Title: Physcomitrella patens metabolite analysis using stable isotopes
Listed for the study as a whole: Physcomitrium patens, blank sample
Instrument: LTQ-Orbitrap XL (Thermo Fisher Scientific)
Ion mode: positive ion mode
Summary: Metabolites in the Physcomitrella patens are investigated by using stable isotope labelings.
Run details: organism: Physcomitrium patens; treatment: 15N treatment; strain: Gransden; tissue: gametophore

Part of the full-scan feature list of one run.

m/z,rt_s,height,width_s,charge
508.239,1228,1.7e5,16,1
147.138,1230,8.3e5,7,-
291.157,1230,7.5e5,9,1
290.160,1230,1.5e5,9,-
597.325,1230,1.4e5,30,-
667.261,1232,2.0e5,28,1
277.154,1232,1.5e5,10,-
437.169,1234,6.4e5,10,-
436.172,1234,5.1e5,10,-
617.374,1234,5.0e5,8,-
129.127,1234,4.5e5,10,1
438.166,1234,4.3e5,10,-
326.217,1234,3.9e5,10,1
891.316,1234,2.2e5,26,1
263.126,1234,2.0e5,10,-
391.137,1234,1.8e5,12,-
579.291,1234,1.5e5,13,1
337.092,1234,1.4e5,10,-
390.140,1236,6.3e5,12,1
473.202,1236,4.4e5,13,1
111.117,1236,1.9e5,10,-
365.126,1236,1.9e5,10,-
483.220,1236,1.6e5,16,1
395.155,1236,1.5e5,13,1
305.189,1238,4.7e5,10,1
669.277,1238,2.3e5,23,-
641.238,1238,2.0e5,25,1
561.244,1238,1.7e5,29,1
423.163,1238,1.7e5,10,-
306.186,1240,1.0e6,10,1
409.152,1240,2.4e5,11,1
671.249,1240,2.3e5,29,-
637.251,1240,2.2e5,43,1
191.070,1242,1.7e5,12,-
741.304,1242,1.6e5,12,1
617.202,1242,1.4e5,12,1
333.150,1244,7.9e5,8,-
332.153,1244,5.4e5,8,-
347.129,1244,5.1e5,12,1
346.132,1244,4.0e5,14,1
